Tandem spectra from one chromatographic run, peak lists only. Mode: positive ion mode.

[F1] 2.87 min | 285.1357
285.1326:999 194.0816:395 267.1733:386 248.1447:194 266.0814:194 165.0876:192 188.1071:187 215.0603:187 217.0776:162 234.0730:156 251.1697:135 262.1080:133 124.0448:130 87.0468:126 195.0732:124 205.1226:124 265.1687:123 144.0736:121 223.1421:119 237.0799:119 166.0903:117 131.0853:116 159.0001:112 125.0600:110 184.0445:110 251.1283:108 181.0479:107 211.0644:107 161.1024:105 268.1776:103 89.0640:101 151.0832:101 104.0604:100 240.1068:100 113.0706:98 149.0767:98

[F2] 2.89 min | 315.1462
315.1470:999 149.0611:420 177.9906:356 150.0600:325 305.1010:261 151.0411:257 296.1996:247 288.0922:240 296.0937:240 293.0634:237 289.1014:234 165.0922:227 195.1033:227 233.1635:227 306.0716:227 89.0606:224 165.1291:224 281.8735:224 111.0482:220 210.1179:220 237.0954:220 297.1469:220 233.0602:217 278.1570:217 269.1314:213 313.1529:213 175.1051:210 298.0060:210 99.0428:207 160.9878:207 169.1086:207 249.8499:207 291.1099:207 133.0889:203 205.0932:203 253.1037:203

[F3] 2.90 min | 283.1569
265.1442:999 123.0427:791 194.0824:695 224.1150:415 197.0462:404 247.1346:388 111.0817:344 163.0509:324 267.1677:320 212.0486:304 153.0967:300 185.0438:288 239.0471:284 243.1012:276 155.1094:272 205.1231:272 234.0396:264 261.1166:264 251.0657:260 141.0475:256 148.0797:256 193.0622:256 128.1060:252 133.0912:252 264.1277:252 119.0869:248 198.2063:248 96.0025:244 155.0821:244 207.1104:244 109.0668:240 213.1194:240 101.0623:232 109.1021:232 118.9978:232 122.9642:232

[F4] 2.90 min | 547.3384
545.1975:999 547.3348:716 526.9868:363 177.1113:356 133.0862:267 307.1443:262 181.0545:254 89.0602:246 321.1243:241 283.1496:223 371.2270:215 285.1553:192 177.1547:189 285.1333:182 305.1358:182 485.3824:182 474.5434:179 308.0910:176 429.6679:176 175.0963:171 335.1387:171 428.1717:171 177.0864:166 439.1501:166 473.0835:166 315.1630:164 320.1217:161 183.0524:158 243.1354:158 246.0518:158 309.0839:158 337.1712:158 510.2468:158 265.1086:156 498.4832:153 189.0597:150

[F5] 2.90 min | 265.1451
265.1428:999 249.1139:301 157.0456:182 99.0421:169 193.1093:166 221.1206:166 249.1483:162 231.1385:161 127.0732:156 250.1068:137 254.0736:129 204.0429:123 172.0536:121 227.9959:118 248.1196:118 255.0897:118 126.0979:114 191.1011:114 145.1049:113 237.1095:113 155.0573:109 180.0944:109 205.0933:109 149.1399:108 245.1349:108 175.0767:106 238.0772:106 105.0678:104 203.0747:104 204.1424:103 189.0952:101 205.1417:101 174.0459:99 149.0961:98 200.0957:98 219.0934:98

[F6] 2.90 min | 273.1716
181.0485:999 159.1156:747 251.0594:621 157.0637:598 193.1220:543 172.0092:535 228.0771:535 254.0701:519 255.1247:519 255.1565:511 102.0703:488 200.0429:488 243.1044:488 89.0583:456 105.0739:456 238.9764:448 263.0688:440 237.1493:432 210.1171:425 259.0913:425 256.1175:417 208.1428:409 241.1688:409 97.0858:401 162.8883:401 192.1121:401 122.0699:393 193.0180:393 192.1452:385 199.0562:377 230.0651:377 174.0486:370 93.0690:362 98.9775:354 265.0580:354

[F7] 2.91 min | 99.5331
88.0243:999 97.0113:447 98.0057:419 89.0018:391

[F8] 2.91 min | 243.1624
143.1068:999 207.1005:871 231.1077:526 243.1593:518 183.1045:510 125.0964:464 133.0981:386 189.0937:373 170.0572:344 195.0166:307 178.9957:303 119.0825:286 85.0622:282 144.1088:282 107.0830:278 167.0394:278 188.0434:274 149.9723:270 201.0547:261 172.0510:257 180.1131:257 209.1110:257 180.0544:253 212.0573:253 221.0936:253 224.0405:253 137.0906:249 145.0559:249 222.0432:249 165.0493:245 107.0497:240 147.0858:240 171.0318:240 179.1038:240 180.1318:240 236.0962:240

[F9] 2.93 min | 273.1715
273.1690:999 182.0494:448 263.0714:313 158.0254:196 107.0799:181 256.0728:179 270.0811:179 219.0433:177 163.0763:170 195.0639:170 121.1021:165 233.0694:160 262.0694:158 212.1587:155 172.0565:153 212.0805:153 255.3154:153 203.1796:151 221.1574:151 255.1692:151 136.0858:148 151.0441:148 183.1062:146 235.0729:146 153.0860:144 211.1020:144 241.0747:144 157.9954:137 233.1484:137 180.0757:132 167.0445:130 219.1376:130 243.1571:127 170.0779:125 181.0465:125 129.9734:122

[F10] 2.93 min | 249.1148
249.1123:999 86.0968:168 204.0841:131 159.0797:118 154.0725:111 205.0829:105 169.1293:102 230.0892:101 243.0330:99 209.0856:96 237.1217:96 189.0994:95 129.0674:92 131.0853:92 219.1001:89 132.0865:87 187.0698:86 188.0813:86 189.1609:86 228.1252:86 147.0763:83 186.0697:83 213.0380:82 218.1312:82 169.0780:80 197.1011:80 231.0986:80 224.0018:79 170.0598:77 203.0478:77 247.0893:77 210.1488:76 213.1920:76 87.0970:73 138.9986:73 197.0620:73

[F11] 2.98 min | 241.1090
241.1060:999 178.0807:163 85.0419:161 204.1564:156 209.9986:156 219.1049:156 233.1207:151 161.0972:149 202.1084:149 209.0105:147 223.1314:147 230.0980:147 195.0963:144 199.0864:142 200.0793:142 211.1364:142 223.0256:142 239.2284:142 163.0710:140 180.1583:140 135.0845:137 177.1285:137 187.1460:137 152.0739:135 107.0990:130 109.0791:130 152.0460:128 178.1259:128 129.0311:125 100.0714:123 149.0911:116 213.1133:116 183.1019:114 223.0952:111 123.0877:107 109.0999:104

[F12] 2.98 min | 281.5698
270.0572:999 181.0488:916 265.1808:757 279.0635:639 182.0505:451 201.0096:447 263.1376:435 245.1395:426 265.1403:351 273.0240:343 176.0627:322 201.1307:305 202.1622:305 205.1244:305 263.1086:305 180.9606:284 200.1215:284 188.0647:280 156.0649:276 120.0944:268 220.0132:263 140.9835:259 203.1283:259 262.1580:259 209.0796:251 135.1215:247 95.0482:242 123.0443:242 260.0946:242 227.9656:238 121.0253:230 213.0464:230 217.9987:230 219.1462:230 259.9855:230 151.0469:226

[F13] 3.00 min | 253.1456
215.0936:999 136.0880:758 191.1202:740 193.0720:722 216.1515:703 121.1064:675 237.1491:675 222.0899:666 161.0922:638 101.0593:629 131.0852:610 181.0838:601 98.0313:592 175.1125:592 178.0914:592 185.0096:592 194.1170:564 125.0563:555 147.0545:546 179.0328:546 246.1421:546 185.1206:536 124.0767:527 139.1159:518 223.0911:518 235.0757:509 239.0577:500 135.0822:490 223.0614:490 141.0190:481 143.1040:481 173.0626:481 194.0616:472 195.1026:472 189.0540:463 209.1200:453

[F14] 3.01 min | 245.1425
245.1389:999 171.1010:531 125.0963:461 97.1034:262 227.1315:232 137.0998:225 227.1502:209 189.1111:199 133.0039:185 174.0773:174 194.0660:165 205.0817:165 226.1168:165 85.0603:160 128.0384:160 233.0905:148 143.1065:144 208.1254:139 99.0527:134 181.0544:132 203.0603:130 107.0826:127 116.0099:127 181.1208:127 192.0982:127 153.0908:125 221.0921:125 169.0956:123 217.0771:121 228.1707:121 165.0313:118 200.0709:118 214.0965:116 155.1068:111 138.1271:109 211.1366:109

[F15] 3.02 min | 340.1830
340.1782:999 181.0517:106 338.6709:42 338.1688:41 123.0480:35 263.0776:32 297.1180:31 268.1286:31 323.1803:31 163.0787:28 100.0515:28 321.7901:28 321.1834:27 267.1610:27 276.1391:27 281.1079:27 314.8979:27 86.0692:26 157.0885:26 167.1061:26 201.0869:26 305.1307:25 105.0759:25 103.0376:24 192.9708:24 199.0583:24 305.2156:24 337.6864:24 88.0767:24 145.0822:24 188.1030:24 328.0896:24 273.1082:23 177.1075:23 195.0971:23 288.0583:23

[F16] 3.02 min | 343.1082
181.0495:999 325.0927:205 341.1609:205 137.0580:200 237.0924:194 183.0953:178 343.1057:172 267.1513:168 199.0623:164 193.0538:161 341.2713:153 182.0549:145 307.1832:139 341.1883:133 298.1223:131 303.0429:114 327.1653:104 101.0633:102 203.1354:102 200.0569:101 285.1170:99 147.0786:98 307.1263:98 309.1536:98 145.0512:96 209.0701:96 250.0700:96 138.1107:95 179.0888:95 285.0364:95 323.1870:93 140.0529:92 240.0450:92 300.0776:92 141.0828:91 195.0638:91

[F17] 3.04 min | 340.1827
181.0520:999 177.1137:769 133.0860:576 89.0595:513 338.1689:401 168.0800:390 124.0781:327 308.2200:323 188.0866:267 202.0265:267 144.0818:264 155.0993:264 102.0709:256 165.1080:256 116.0720:245 106.0676:241 123.0436:241 315.1027:238 207.1310:234 245.1087:234 279.1268:234 323.1945:230 247.0266:227 295.1508:227 329.0780:227 111.0795:223 164.0816:219 168.1290:219 199.1430:219 187.1134:215 190.1172:215 219.1050:215 289.0555:215 332.1938:215 146.0883:212 221.1365:212

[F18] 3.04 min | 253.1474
235.1416:999 217.1281:514 214.0790:497 97.0250:462 139.0830:410 203.0668:387 210.0275:387 233.0995:375 91.0544:369 143.0683:364 230.0830:364 174.1088:358 194.0865:358 149.0960:341 236.1212:341 203.1123:335 81.0288:329 177.0836:329 210.1227:329 152.0779:323 167.1318:323 193.0703:323 193.1007:317 189.8375:312 211.0700:312 237.1123:306 237.1430:306 179.1394:300 206.0718:289 175.1108:283 189.0595:283 231.0682:271 185.1124:266 143.0874:260 181.1106:260 125.9905:254

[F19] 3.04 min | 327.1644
137.0598:999 163.0749:656 327.1617:554 295.1365:407 133.0650:243 151.0742:241 105.0718:210 89.0600:194 182.0535:161 177.0897:152 122.0360:142 187.0726:142 181.0595:141 164.0792:139 290.1258:130 193.0786:125 189.0986:119 291.0927:117 325.1899:117 235.1166:113 305.1981:113 134.0664:111 282.1006:110 116.9851:108 139.0694:108 152.0765:106 121.0658:103 195.0718:102 123.0818:100 132.8226:100 210.9919:100 162.9974:99 183.1249:99 281.1487:99 144.0723:97 293.1857:97

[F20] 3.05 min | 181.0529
181.0500:999 153.0587:149 136.1251:126 92.0637:124 159.0426:124 169.0490:123 108.0403:111 178.1923:107 141.0545:105 167.0598:105 129.0402:99 119.0433:97 147.0858:95 161.9775:93 171.0707:90 125.0941:81 154.0551:81 163.0787:73 82.0550:36 115.9799:36 175.1002:33 105.0004:19 178.8837:17 108.9337:10

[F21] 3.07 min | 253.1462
207.1015:999 235.1390:825 193.0205:617 169.0644:608 244.0949:599 231.0530:565 209.1192:556 207.0659:547 139.0759:530 161.0997:530 224.1684:530 151.0684:521 173.0547:504 99.0447:495 236.0989:495 183.0710:486 125.1052:469 208.1060:469 83.0513:443 109.0667:443 130.9940:443 87.0802:426 208.1396:426 83.0876:417 93.0670:417 236.9866:417 219.1373:400 157.0834:391 163.1091:391 212.1643:391 251.0055:391 138.0966:382 227.0500:382 235.0970:382 237.1214:382 179.1499:365

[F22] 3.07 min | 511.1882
181.0498:999 285.1308:582 199.0594:335 246.0918:278 509.2924:243 247.0952:227 155.0704:221 182.0543:217 344.1104:215 267.1546:208 343.1003:204 244.0997:196 380.6533:184 197.1120:176 509.1870:176 345.1403:159 272.0828:139 465.2761:139 455.1237:137 173.1385:135 296.1447:135 396.2323:135 179.0834:131 326.6958:131 281.1620:129 269.1605:127 447.2651:127 134.0594:125 328.1111:125 286.1353:123 265.0933:121 253.1348:120 268.9992:120 346.0983:120 133.1025:118 224.1326:118

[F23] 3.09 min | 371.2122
209.1536:999 133.1008:532 137.0968:487 191.1427:474 369.1903:207 210.1642:164 192.1475:140 109.1022:132 149.1341:132 134.1049:123 371.2077:114 135.1192:113 236.1410:111 189.1471:101 369.2319:96 167.1061:94 218.1339:89 107.0842:85 210.9919:85 222.1183:84 224.1416:84 281.1787:84 121.0985:83 197.1148:83 276.1632:83 364.1894:83 111.0795:81 120.0421:80 195.0998:79 105.0718:78 191.0239:78 221.1364:78 243.1072:78 273.0628:77 362.7173:77 90.0638:75

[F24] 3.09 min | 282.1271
245.1390:999 227.0592:907 227.1288:789 245.0695:738 282.1250:655 228.1325:573 263.0838:531 125.0954:521 171.1014:455 189.1132:428 153.0236:264 209.0463:256 246.1450:239 93.0728:224 91.0544:202 135.0857:202 107.0873:199 241.0388:195 228.0648:180 242.0459:180 219.0566:176 247.1288:170 97.1034:157 236.0951:151 102.8619:147 265.1464:141 260.0690:138 209.1171:134 246.0765:130 130.9963:128 257.0704:128 263.1670:128 267.0834:124 267.1192:122 270.0514:122 161.0960:120

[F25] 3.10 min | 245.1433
245.1398:999 227.0938:246 125.0963:227 171.1026:210 227.1290:181 189.1128:114 192.1243:98 97.1023:90 229.0904:63 228.1344:58 171.0429:57 107.0858:56 198.0557:53 126.0977:46 184.0466:37 161.0292:37 199.0586:33 143.1083:31 162.0775:31 111.0775:31 159.0303:31 144.0201:30 173.0414:29 228.0974:28 153.0958:28 85.0714:24 190.1236:21 101.0614:21 174.1010:21 177.8260:21 172.0493:21 135.0804:20 147.0329:20 172.1028:20 107.1028:20 229.1408:20

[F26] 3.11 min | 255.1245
255.1231:999 237.1523:100 237.1074:97 203.0973:57 172.0353:51 233.1240:50 234.0730:50 135.0916:47 208.1025:44 201.1309:43 224.1001:43 182.9958:42 167.1422:41 125.0630:40 209.1086:40 127.0742:39 237.2228:39 119.0825:38 85.0640:38 150.1356:38 227.1103:38 121.0977:37 133.0705:37 219.1434:37 97.0642:35 228.1642:35 238.2293:35 242.0773:34 159.1105:33 222.0609:32 125.0942:32 149.1326:32 174.0774:32 210.0738:32 219.0580:32 207.0989:31

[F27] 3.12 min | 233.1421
151.0764:999 197.1183:790 215.1275:649 123.0821:605 169.0856:181 105.0697:157 190.0611:134 187.0968:118 198.1210:109 216.1271:105 95.0849:92 173.0590:92 158.0729:79 152.0788:78 171.0770:76 217.0878:76 145.0647:62 79.0525:62 185.0611:61 145.0822:57 214.1199:57 125.1076:56 149.0767:56 192.1783:54 177.0811:53 98.0727:52 109.0647:52 89.0919:52 136.0881:51 184.0418:50 225.1142:50 191.1368:49 199.1235:49 95.0493:48 190.0982:48 201.0886:47

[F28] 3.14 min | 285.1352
285.1323:999 99.0469:781 269.1414:426 267.1535:382 193.0865:346 206.1579:342 99.0608:329 214.0920:329 179.1424:320 169.0719:315 177.0866:298 223.1237:298 127.0734:289 230.0653:289 225.1443:284 155.1046:280 266.1805:275 213.0614:266 220.0904:266 269.2038:266 263.1049:262 268.1584:262 224.1667:258 253.1167:258 98.0571:249 121.0650:249 194.0758:249 195.0724:249 257.0901:249 103.0539:244 131.0057:244 166.0840:244 264.1195:244 107.0828:240 110.0710:240 182.0791:240

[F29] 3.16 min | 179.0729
179.0709:999 161.0608:391 147.0460:296 164.0460:173 120.0618:112 132.0829:104 121.0999:98 115.0523:97 84.9649:95 135.0985:94 110.0709:91 119.0912:89 131.0488:89 123.0812:84 150.0429:84 105.0708:83 138.9446:81 119.0510:80 156.0526:77 136.0509:75 90.8741:74 148.0494:74 162.0612:74 122.0281:71 134.0958:69 119.0760:67 133.0860:67 135.0453:67 123.0411:66 168.0491:66 151.0465:64 151.1101:63 91.0544:61 138.0874:61 144.9672:51 147.1415:41

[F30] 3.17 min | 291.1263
230.0745:999 201.0481:325 167.0713:290 232.0689:274 165.0902:207 245.0689:203 157.0487:168 222.0936:168 232.0930:168 254.1796:157 289.1133:157 192.1231:147 134.1033:145 158.9976:145 161.0241:145 193.1313:145 195.1055:145 199.1375:145 231.0705:145 133.0614:143 151.1150:143 167.0419:143 170.1558:136 203.0458:136 247.0893:136 289.2486:136 235.1552:134 288.0517:134 125.0586:131 185.0503:131 275.0456:131 226.1545:129 95.0706:127 198.1082:127 162.0410:124 214.0471:124

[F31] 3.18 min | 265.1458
205.0861:999 190.0617:408 249.1443:387 174.0609:342 203.0700:325 235.1141:325 249.1108:325 173.0622:315 218.0830:304 227.0591:294 165.0901:290 209.1185:287 164.1020:284 217.0900:270 141.0970:259 131.0806:235 210.1371:235 206.0804:221 211.0902:221 105.0697:218 85.0658:211 157.0236:211 178.0595:211 187.0753:211 225.1035:207 229.1433:204 247.1142:204 160.0507:197 173.1176:197 223.0975:197 246.0859:197 247.1423:197 167.1034:194 202.0237:194 171.0343:190 175.0398:187

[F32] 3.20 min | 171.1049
125.0976:999 97.1017:648 171.1021:387 107.0862:255 135.0788:199 83.0868:122 143.1093:113 153.0910:110 111.0828:99 126.0999:90 108.0933:78 87.0450:62 98.1058:57 84.0939:40 91.0574:40 79.0561:38 101.0953:37 109.1125:35 81.0713:35 85.0273:34 99.0824:34 125.0385:34 136.0509:34 155.1043:33 143.0803:32 117.0670:31

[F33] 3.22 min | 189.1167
171.1031:999 189.1138:850 125.0970:414 97.1021:227 172.1057:95 143.1072:70 107.0864:66 126.0990:53 135.0814:38 153.0905:35

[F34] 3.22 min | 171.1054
125.0973:999 97.1020:541 171.1028:298 107.0862:184 83.0853:131 126.0990:90 153.0967:83 143.1075:49 101.0959:47 135.0813:46 93.0700:43 98.1030:35 108.0879:30

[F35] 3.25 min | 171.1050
125.0966:999 97.1023:703 107.0868:695 171.1015:386 150.0125:293 83.0873:251 126.1015:240 143.1090:238 152.0731:211 150.0624:190 161.0645:188 132.0069:177 126.0621:174 79.0543:169 98.9774:156 101.0574:156 125.0563:148 111.0397:143 88.0132:140 83.0511:137 99.0785:137 153.0858:135 136.0834:130 98.1010:127 135.0753:127 81.0737:122 99.0547:119 85.0787:116 125.1253:106 157.0087:92 154.1491:87 165.0544:79 126.0822:71

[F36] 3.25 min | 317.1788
107.0499:999 133.0642:319 187.1140:207 188.1157:173 147.0801:170 281.1556:164 149.0585:112 173.0961:105 220.1124:99 151.0824:91 108.0540:85 167.0352:85 149.0987:84 161.0967:82 107.0147:68 142.8495:68 109.0605:64 204.1054:63 282.2083:62 97.0328:61 211.0712:61 123.0406:60 198.0549:60 227.0849:60 178.0926:59 109.0273:58 215.0615:58 306.0906:58 210.1574:56 247.0704:56 267.1096:56 299.2005:56 121.0660:55 179.0640:55 301.1854:55 130.8233:54

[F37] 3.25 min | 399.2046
211.0955:999 212.0992:384 307.1674:296 397.2251:279 259.0609:269 123.0443:246 178.0890:244 304.0797:238 383.1459:236 372.9697:203 397.2950:186 397.1787:181 349.1672:178 396.0742:176 240.0882:173 324.2224:173 304.1179:168 229.0940:161 247.0641:161 290.0949:161 295.1612:161 308.0978:158 97.0309:156 365.2576:156 264.9931:153 183.0630:151 343.1413:151 397.0888:151 158.0554:148 267.1194:146 393.1407:146 287.0459:143 390.2693:143 101.0614:141 145.0798:141 231.0804:141

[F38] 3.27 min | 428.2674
89.0609:999 133.0869:994 177.1109:693 155.0978:516 199.1249:470 102.0690:413 221.1400:350 124.0785:228 146.0939:208 123.0459:178 426.2147:170 189.0952:160 181.0491:156 243.1510:156 309.1906:153 408.2104:127 325.1737:122 266.1347:120 384.2264:119 284.2072:117 419.0904:117 267.1238:116 284.0461:116 383.2868:114 87.0413:113 131.0694:113 222.1380:113 302.1325:113 318.0667:113 374.2160:111 403.1583:109 191.0762:108 173.0747:106 163.1067:105 164.1018:105 219.1380:105

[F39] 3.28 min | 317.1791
301.1615:999 282.2096:848 95.0875:760 107.0499:565 111.0434:496 289.1369:490 112.0845:471 277.0825:471 130.0868:459 173.0853:434 317.1780:427 133.1004:421 262.1498:421 292.0750:415 123.0812:402 190.1667:396 287.0729:396 273.0721:390 271.1221:383 173.1001:377 173.1334:377 206.1091:377 227.0862:377 286.0185:371 289.0963:364 147.0811:358 191.0652:358 191.1150:358 205.1530:358 237.0757:358 129.0922:352 201.0152:352 283.1565:352 184.0607:346 197.1401:346 211.1019:346

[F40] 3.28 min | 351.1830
351.1788:999 335.2177:240 349.2037:190 191.1061:135 256.1068:93 174.0905:92 331.1682:90 218.0958:86 304.6944:84 153.0918:81 159.0829:81 236.0961:81 208.0594:79 286.0858:79 260.1430:78 261.0779:77 273.1082:77 293.1814:77 233.1240:76 195.0444:74 211.1337:72 107.0888:71 349.1568:71 276.6950:70 195.0972:69 140.0518:68 144.1154:68 194.9916:68 224.1358:68 245.0974:68 251.1274:68 259.1008:68 309.1327:68 151.0318:67 167.0753:67 177.0731:67

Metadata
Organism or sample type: Homo sapiens
Acquired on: maXis
Study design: Molecular traces left on hands and phones were sampled from volunteers, repeated 4 months after a first collection. The study asks how stable personal skin and lifestyle chemistry is on hands and phones over time.
Time: 4 months after first collection (Time2)
Extract: ethanol-water (1:1)
Material: phone surface swab
Method: maXis Impact, ESI positive
Dataset: Trace detection 10 volunteers 4 months later Time2
